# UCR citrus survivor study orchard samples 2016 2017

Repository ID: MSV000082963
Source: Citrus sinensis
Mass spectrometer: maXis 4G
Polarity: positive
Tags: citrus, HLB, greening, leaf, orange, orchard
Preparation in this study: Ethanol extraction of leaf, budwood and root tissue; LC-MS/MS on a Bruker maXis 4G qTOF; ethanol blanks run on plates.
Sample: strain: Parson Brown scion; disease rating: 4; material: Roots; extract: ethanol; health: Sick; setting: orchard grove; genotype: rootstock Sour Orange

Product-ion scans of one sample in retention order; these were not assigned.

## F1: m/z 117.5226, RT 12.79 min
mz: [100.0423,104.9382,112.8788]
int: [71,59,100]

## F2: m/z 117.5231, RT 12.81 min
mz: [94.9445]
int: [100]

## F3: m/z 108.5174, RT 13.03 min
mz: [99.5214]
int: [100]

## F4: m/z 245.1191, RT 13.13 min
mz: [107.9668,124.0863,131.0475,135.1781,157.0708,162.9109,187.0409,189.0577,201.0988,201.8614,202.1421,202.8626,203.0024,210.8798,212.8866,213.0542,236.9215,245.1213]
int: [6,12,7,11,12,9,7,24,9,12,6,5,21,8,10,9,8,100]

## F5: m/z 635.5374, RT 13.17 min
mz: [100.0150,132.0748,192.1708,203.1519,232.8716,261.2076,267.0946,269.7168,270.8577,284.8179,291.2260,326.1286,344.7298,433.0045,482.0337,491.5094,509.1414,514.7877,522.2943,632.4178,633.4261,635.5383]
int: [2,2,2,1,2,2,2,1,2,3,1,2,2,1,2,2,2,2,1,1,2,100]

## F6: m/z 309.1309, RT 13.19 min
mz: [80.9512,90.9756,97.1006,107.9662,122.0725,129.1100,138.9054,140.9560,142.8989,183.0601,184.8885,209.1207,226.9507,228.8605,233.0219,249.9165,258.8674,266.9650,267.1636,268.3010,307.0871,309.1336]
int: [10,29,10,10,11,12,16,8,10,11,10,7,11,7,7,10,9,8,11,7,13,100]

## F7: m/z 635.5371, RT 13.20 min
mz: [190.8973,194.1329,208.9089,276.1979,279.0738,296.7798,296.8579,300.8868,301.0012,326.8750,334.9963,366.1100,421.7829,443.1255,532.9760,547.6362,586.5283,611.6906,632.4023,633.0800,633.4915,635.5374]
int: [5,8,6,8,7,7,6,6,8,8,5,6,5,6,9,9,6,8,5,6,10,100]

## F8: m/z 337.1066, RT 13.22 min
mz: [81.0700,96.9232,121.0629,170.9254,215.1348,222.2323,244.0906,272.8723,298.1418,333.2993,333.7449,335.2239,337.1021]
int: [11,12,10,7,10,9,9,6,12,6,9,9,100]

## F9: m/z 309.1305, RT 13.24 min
mz: [80.9450,106.9466,176.9164,178.8833,200.8629,205.1926,213.0384,223.0319,223.0714,240.9482,250.1163,251.0664,261.9230,269.0797,280.8600,287.0771,288.9467,288.9956,294.2848,307.1529,309.1332]
int: [11,4,3,6,6,7,6,7,8,7,7,6,6,6,6,9,7,7,5,9,100]

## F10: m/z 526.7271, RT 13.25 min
mz: [133.0302,180.0331,188.9153,190.8777,190.9025,191.8804,191.9033,192.9044,208.9127,262.8399,278.8492,289.0364,318.8624,327.1343,428.2689,460.7275,460.9761,489.2899,490.7840,513.3196,524.6048,524.8771]
int: [9,11,9,25,100,11,46,13,18,13,10,10,10,10,11,14,10,14,15,12,11,11]

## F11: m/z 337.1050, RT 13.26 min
mz: [115.9638,131.0857,153.9831,162.9018,168.1353,177.8979,179.0330,190.9013,193.1077,269.9417,271.8500,278.2472,281.8394,296.1423,297.3328,311.8767,334.9730,337.1079]
int: [8,7,5,8,9,7,7,23,7,5,8,8,6,13,7,7,5,100]

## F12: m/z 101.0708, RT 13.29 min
mz: [98.0075,101.0710]
int: [14,100]

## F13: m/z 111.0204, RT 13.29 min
mz: [74.9363,79.9956,88.0032,91.0055,95.9456,97.0095,98.0070,100.0123,101.0117,105.9865,106.0150,107.0133,109.0165,111.0233]
int: [6,7,62,7,7,100,6,13,20,4,77,21,31,23]

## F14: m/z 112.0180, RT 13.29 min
mz: [79.9979,82.0516,83.0585,88.0037,89.9827,92.9500,97.0081,98.0081,100.0132,101.9472,106.0152,107.0121,110.0134,112.0177]
int: [6,4,4,36,5,6,100,61,4,4,94,35,11,6]

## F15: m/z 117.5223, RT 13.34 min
mz: [76.0366,76.9340,80.9234,107.0235]
int: [60,32,56,100]

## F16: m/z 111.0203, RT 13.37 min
mz: [78.9997,79.9962,88.0060,89.0012,92.9067,97.0092,98.0064,100.0150,101.0060,102.9549,105.9851,106.0151,107.9876,109.0190,111.0186]
int: [6,7,30,3,6,100,17,6,13,5,7,55,4,23,5]

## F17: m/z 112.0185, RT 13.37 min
mz: [83.9962,88.0039,89.0017,97.0107,98.0076,98.9994,100.0129,101.9476,102.9458,106.0133,107.0121,109.0205,110.0171,110.1015]
int: [4,46,7,100,52,11,32,5,4,98,21,31,29,8]

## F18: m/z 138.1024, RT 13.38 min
mz: [80.9467,97.0767,110.0932,118.9656,122.0851,138.1009]
int: [5,7,6,9,14,100]

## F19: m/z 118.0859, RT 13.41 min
mz: [116.9740,117.9339,117.9577,117.9844,118.0861]
int: [40,3,25,10,100]

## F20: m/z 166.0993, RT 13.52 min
mz: [83.0617,83.9299,109.0632,123.0916,124.0351,124.0839,125.0826,125.1099,126.0527,136.0885,149.0694,166.0987]
int: [17,6,6,5,8,17,16,6,6,6,6,100]

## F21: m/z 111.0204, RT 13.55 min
mz: [79.0004,88.0037,93.9550,97.0083,98.0063,100.0141,106.0160,106.9400,107.0129,109.0127,111.0204]
int: [35,71,12,63,39,51,95,19,100,26,43]

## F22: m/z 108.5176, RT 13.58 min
mz: [98.0087]
int: [100]

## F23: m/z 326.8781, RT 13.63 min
mz: [90.9761,158.9652,171.8815,185.0611,198.0688,210.8597,210.8846,228.8941,232.1479,233.8990,238.8825,243.8817,253.8226,255.0623,261.8970,262.8828,263.8899,279.8958,280.9092,286.1261,287.1342,302.9203]
int: [72,100,16,14,16,13,20,24,16,16,20,14,13,27,63,13,24,20,13,25,12,14]

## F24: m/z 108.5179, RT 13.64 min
mz: [107.9679,108.0794,108.2220,108.5174,108.8032]
int: [16,100,19,58,16]

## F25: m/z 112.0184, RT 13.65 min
mz: [78.9959,83.9995,88.0019,88.9919,94.0632,97.0104,98.0079,100.0125,101.0068,106.0142,107.0105,109.0186,110.0142,110.1470]
int: [6,11,5,7,5,100,11,16,6,95,28,31,9,4]

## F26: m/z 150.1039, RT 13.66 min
mz: [80.9474,82.9468,100.9533,109.0782,111.0211,123.0891,129.0333,134.0690,135.0561,136.0991,150.1049]
int: [42,13,5,23,13,10,6,11,15,13,100]

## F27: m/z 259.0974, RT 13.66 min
mz: [90.9760,171.0830,173.0611,174.1005,177.0544,186.1355,189.0562,199.0780,200.9769,201.0830,205.0485,213.0567,215.1616,217.0459,218.1267,226.8867,227.0691,228.1258,229.0566,243.0657,244.0746,259.0995]
int: [38,4,5,6,4,4,9,4,4,3,9,4,5,15,6,3,6,5,16,8,6,100]

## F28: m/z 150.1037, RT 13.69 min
mz: [80.9353,110.0823,121.0638,133.0701,150.1009]
int: [6,5,6,5,100]

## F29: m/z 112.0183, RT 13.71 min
mz: [88.0049,89.0010,97.0091,98.0013,100.0127,101.0080,105.9941,106.0154,106.9316,107.0131,109.0190,110.0175]
int: [32,7,81,6,15,10,17,100,13,58,55,27]

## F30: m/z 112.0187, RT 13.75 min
mz: [86.0612,88.0045,89.0025,96.0783,96.9881,97.0094,98.0069,100.0208,106.0137,107.0100,109.0202,110.0145,112.0175]
int: [5,33,21,5,4,100,35,9,36,12,18,6,6]

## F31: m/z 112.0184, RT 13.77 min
mz: [82.0530,85.0398,88.0040,89.0030,90.0004,96.9090,97.0094,98.0063,100.0147,101.0105,106.0153,107.0186,109.0185,110.0155]
int: [13,11,40,33,18,6,100,46,23,16,83,14,15,12]

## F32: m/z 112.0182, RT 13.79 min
mz: [79.9884,82.9393,86.0594,88.0043,89.0025,97.0098,98.0078,99.0083,105.9920,106.0163,109.0212,109.0425,109.8538,110.0143]
int: [10,6,19,64,18,100,49,9,10,50,10,9,5,13]

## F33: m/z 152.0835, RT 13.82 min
mz: [82.9440,109.0739,110.0715,111.0685,112.0462,123.0930,124.0864,125.0834,135.0502,136.0593,138.0868,152.0815]
int: [55,24,15,15,15,20,35,11,16,10,18,100]

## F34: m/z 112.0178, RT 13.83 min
mz: [86.0634,88.0052,89.0008,96.9543,97.0099,99.9994,101.0106,106.0143,107.0129,109.0203,110.0180]
int: [15,50,17,19,100,18,22,41,47,32,15]

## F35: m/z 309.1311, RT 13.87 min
mz: [80.9340,80.9462,82.9472,83.0864,90.9745,98.9166,107.0365,138.9052,140.0631,140.9017,172.9859,207.1053,227.1028,242.8498,280.9995,281.9996,307.1054,307.1815]
int: [58,53,100,39,91,51,60,39,39,61,32,46,30,44,44,40,53,44]

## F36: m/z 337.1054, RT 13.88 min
mz: [80.9477,169.0029,170.0958,188.0795,196.8991,228.0204,251.1152,268.9990,295.0835,316.0222,321.2855,337.1050]
int: [21,4,7,11,9,7,14,9,11,6,8,100]

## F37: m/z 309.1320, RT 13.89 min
mz: [80.9500,90.9767,107.9706,119.0635,130.0452,140.9052,158.9620,159.9693,176.9818,186.8909,189.1180,223.0977,228.1486,228.8836,242.9001,252.1430,263.0978,263.1463,268.0522,281.8429,307.2232,309.1301]
int: [6,11,8,7,8,12,5,7,6,5,6,5,8,4,5,5,5,6,6,9,7,100]

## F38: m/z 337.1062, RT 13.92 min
mz: [80.9490,87.0262,95.0859,120.0463,167.9324,172.0245,187.1200,203.8909,210.1097,262.0218,279.1686,293.1044,296.1646,316.8877,337.1097]
int: [12,6,9,5,11,4,6,7,12,5,8,7,5,9,100]

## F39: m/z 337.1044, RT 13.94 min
mz: [124.9617,164.1009,167.9270,180.7810,184.8956,202.0824,290.8668,297.0771,310.9052,335.2537,337.1065]
int: [9,12,7,8,5,13,6,8,8,10,100]

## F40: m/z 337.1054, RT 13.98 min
mz: [80.9494,85.0867,132.0824,133.9851,138.9043,140.9500,141.9705,162.9941,165.0914,190.9102,226.0630,230.8750,233.0961,240.9832,249.0162,270.1294,281.0992,296.3349,313.1199,335.1378,335.1964,337.1047]
int: [5,6,8,5,6,7,6,11,9,14,6,6,6,7,6,5,8,7,9,6,7,100]

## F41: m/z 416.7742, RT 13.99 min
mz: [80.9478,82.9454,90.9737,143.0688,146.9968,174.0396,184.8887,190.8986,200.8621,201.7975,208.9182,234.9828,248.8532,248.9280,248.9962,249.8689,270.9412,279.0357,308.9042,378.9981,385.9529,397.2096]
int: [100,20,9,9,10,10,11,8,9,8,8,12,17,9,10,13,11,9,10,10,11,9]

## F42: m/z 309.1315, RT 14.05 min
mz: [80.9468,82.9439,90.9773,107.9716,141.0909,238.8711,266.9814,267.1737,269.0002,269.1213,287.9767,293.0663,295.7675,307.1512,309.1293]
int: [32,19,21,13,8,6,10,6,8,6,10,7,15,10,100]

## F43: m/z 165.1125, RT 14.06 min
mz: [99.0146,118.9673,120.0517,120.0788,122.9395,124.0376,124.0873,125.0776,134.0983,148.0849,165.1115]
int: [8,10,11,7,9,6,41,15,11,22,100]

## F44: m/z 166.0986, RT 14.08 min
mz: [101.9453,108.0555,112.0872,123.0915,124.0854,125.0643,125.0834,126.0555,135.0893,137.0937,148.0859,149.0875]
int: [11,8,14,21,100,15,53,9,16,19,71,43]

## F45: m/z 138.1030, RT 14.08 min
mz: [97.0676,138.1019]
int: [9,100]

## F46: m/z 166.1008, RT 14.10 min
mz: [80.9479,83.0603,84.0398,96.0680,124.0824,124.1142,125.0824,126.1058,138.1040,146.9593,147.0537,148.0816,166.1022]
int: [8,27,15,7,44,10,28,10,11,9,9,14,100]

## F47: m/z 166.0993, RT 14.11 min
mz: [83.0585,124.0876,125.0795,146.9114,148.0869,149.0855,166.0975]
int: [27,83,15,10,16,16,100]

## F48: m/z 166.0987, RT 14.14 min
mz: [80.9470,108.0829,115.9626,124.0486,124.0871,125.0807,125.1047,126.0855,137.1051,148.0894,151.0435,166.0995]
int: [13,11,8,14,37,30,10,7,8,8,11,100]

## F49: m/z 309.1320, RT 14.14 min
mz: [80.9446,82.9454,90.9751,101.0007,115.9670,132.9877,140.9065,172.9781,184.9740,210.1219,240.9072,250.9535,256.8619,262.8685,263.8677,266.1394,266.9371,290.1349,307.2028,309.1327]
int: [21,10,13,9,7,5,16,10,4,6,5,11,6,4,8,6,4,6,6,100]

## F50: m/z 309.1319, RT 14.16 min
mz: [80.9468,90.9695,107.9720,158.9172,158.9498,210.1366,238.9011,239.0519,239.9200,240.9636,242.7749,242.8993,249.1003,250.8847,262.8876,266.0720,307.0307,307.1477,309.1321]
int: [16,10,15,7,6,9,12,11,11,10,9,8,10,9,9,9,5,14,100]

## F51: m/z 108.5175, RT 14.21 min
mz: [98.0104]
int: [100]

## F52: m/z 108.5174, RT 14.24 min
mz: [98.5108]
int: [100]

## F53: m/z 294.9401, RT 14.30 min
mz: [90.9758,115.9613,158.9296,158.9631,160.0508,171.0891,176.9684,177.9722,216.1397,224.1504,226.9506,237.1380,252.8649,252.9731,253.9572,254.2853,254.9653,270.9725,293.1358,294.9365]
int: [100,7,12,21,11,7,5,6,9,13,21,7,7,8,6,9,8,9,10,6]

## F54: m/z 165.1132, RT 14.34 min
mz: [115.9621,124.0869,125.0836,147.0927,148.0877,149.0733,165.1106]
int: [10,22,12,17,24,7,100]

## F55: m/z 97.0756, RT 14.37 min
mz: [96.9253,97.0756]
int: [13,100]

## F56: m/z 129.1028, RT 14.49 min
mz: [87.0910,88.0501,120.9642,129.1044]
int: [12,12,12,100]

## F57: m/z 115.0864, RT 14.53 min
mz: [75.0638,115.0858]
int: [5,100]

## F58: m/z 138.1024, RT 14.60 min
mz: [97.0669,99.0985,121.0746,122.0851,138.1044]
int: [2,2,4,2,100]

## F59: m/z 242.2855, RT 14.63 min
mz: [90.9765,94.0627,129.0909,132.9641,133.9736,135.9871,152.0617,156.0887,160.9767,172.0447,173.0635,197.9921,200.0487,201.0572,203.8906,210.0681,211.1226,212.0796,235.9882,237.0317,239.1548,242.2869]
int: [15,3,4,3,3,2,3,3,4,6,3,6,3,8,5,4,4,5,4,4,5,100]

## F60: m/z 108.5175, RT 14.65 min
mz: [79.0009,88.0059,97.0090,98.0143]
int: [5,19,14,100]
